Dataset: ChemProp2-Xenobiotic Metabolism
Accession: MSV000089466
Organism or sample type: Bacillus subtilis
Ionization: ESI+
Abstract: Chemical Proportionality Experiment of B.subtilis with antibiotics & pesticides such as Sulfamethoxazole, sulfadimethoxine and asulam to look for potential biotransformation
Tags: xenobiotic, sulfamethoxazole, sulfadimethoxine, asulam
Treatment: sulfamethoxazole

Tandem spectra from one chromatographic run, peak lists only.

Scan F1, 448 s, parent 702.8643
strong (>30%): 226.952 90.977 158.964
medium (5-30%): 217.271 362.926

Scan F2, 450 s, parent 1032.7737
strong (>30%): 226.951 216.922 158.964 90.977 352.897
medium (5-30%): 80.949 420.885 362.927 303.338 430.912 638.660 488.874 74.097 156.032 82.103

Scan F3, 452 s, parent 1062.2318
strong (>30%): 1062.233
medium (5-30%): 226.952 216.924 90.977 158.964 265.962 80.948 129.988
weak (<5%): 212.823 1052.018 793.365 852.323 258.913 332.324 192.807

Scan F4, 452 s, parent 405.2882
strong (>30%): 74.097
medium (5-30%): 82.945 303.310 90.977 80.948 185.159 64.978 193.943 256.043 305.093 278.346

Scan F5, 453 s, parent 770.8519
strong (>30%): 226.951 90.977 158.964
medium (5-30%): 362.926

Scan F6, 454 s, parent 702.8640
strong (>30%): 226.951 90.977 158.964
medium (5-30%): 362.926

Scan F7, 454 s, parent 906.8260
strong (>30%): 226.951 158.964 90.977
medium (5-30%): 362.926 430.913
weak (<5%): 294.939

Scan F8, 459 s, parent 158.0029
strong (>30%): 125.003 97.008
medium (5-30%): 106.992 78.998 148.018
weak (<5%): 134.972

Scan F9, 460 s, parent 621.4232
strong (>30%): 74.097 183.162
medium (5-30%): 185.159 221.211 147.185

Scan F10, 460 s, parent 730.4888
strong (>30%): 74.097 183.162
medium (5-30%): 185.160 147.186 303.348
weak (<5%): 327.214 303.316 578.067

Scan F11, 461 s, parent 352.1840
strong (>30%): 74.097 132.055
medium (5-30%): 134.052 96.079 80.948 208.986 253.155 328.774

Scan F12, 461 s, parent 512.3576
strong (>30%): 74.097
medium (5-30%): 183.162 185.160 303.344 63.952 303.311
weak (<5%): 276.295

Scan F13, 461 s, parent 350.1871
strong (>30%): 74.097 132.055 217.260
medium (5-30%): 96.079 303.331
weak (<5%): 109.102 80.949 325.066 209.067

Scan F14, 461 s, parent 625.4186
strong (>30%): 74.097 185.160
medium (5-30%): 183.162 303.319 147.186
weak (<5%): 123.127 180.100 62.905

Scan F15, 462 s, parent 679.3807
strong (>30%): 132.055 74.097
medium (5-30%): 183.162 134.052 205.144 241.122 350.187 352.187 96.079 243.117
weak (<5%): 289.303 147.185

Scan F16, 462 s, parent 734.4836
strong (>30%): 74.097 183.162 185.159
medium (5-30%): 147.185
weak (<5%): 303.316

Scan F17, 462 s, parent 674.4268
strong (>30%): 74.097 183.163
medium (5-30%): 185.159 147.186 315.928
weak (<5%): 155.101 186.959

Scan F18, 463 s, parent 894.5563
strong (>30%): 183.162 74.097 185.159
medium (5-30%): 403.292 147.185 401.292 294.224 303.348 292.228 303.314 405.289 153.977
weak (<5%): 289.282 583.988

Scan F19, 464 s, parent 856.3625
strong (>30%): 74.097
medium (5-30%): 183.162 303.335 309.035 420.097 185.160 311.031
weak (<5%): 115.983 72.935

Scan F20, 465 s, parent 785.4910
strong (>30%): 74.097 183.163 185.159
medium (5-30%): 220.223 147.185 303.322 403.290

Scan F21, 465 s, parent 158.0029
strong (>30%): 125.003 97.008
medium (5-30%): 106.992 78.998 148.019

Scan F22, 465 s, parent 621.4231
strong (>30%): 74.097 183.162
medium (5-30%): 185.159 147.186

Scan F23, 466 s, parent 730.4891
strong (>30%): 74.097 183.162
medium (5-30%): 185.159 147.186
weak (<5%): 292.228

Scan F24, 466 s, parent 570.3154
strong (>30%): 132.055 74.097
medium (5-30%): 134.052 96.079 183.162 205.144 303.343

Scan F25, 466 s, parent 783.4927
strong (>30%): 183.162 74.097
medium (5-30%): 185.159 147.185 401.294 292.229 403.292

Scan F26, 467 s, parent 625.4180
strong (>30%): 74.097 185.159
medium (5-30%): 183.162 147.186 217.784

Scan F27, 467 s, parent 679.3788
strong (>30%): 132.055 74.097
medium (5-30%): 134.052 183.163 205.144 241.121 96.079 219.275 350.186 185.158 352.182
weak (<5%): 243.117 147.186

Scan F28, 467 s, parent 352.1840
strong (>30%): 74.097 132.055 219.032
medium (5-30%): 134.052 96.079 294.697 106.124

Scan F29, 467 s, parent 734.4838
strong (>30%): 74.097 183.163 185.159
medium (5-30%): 147.186

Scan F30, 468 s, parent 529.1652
strong (>30%): 74.097
medium (5-30%): 106.999 137.921
weak (<5%): 123.077
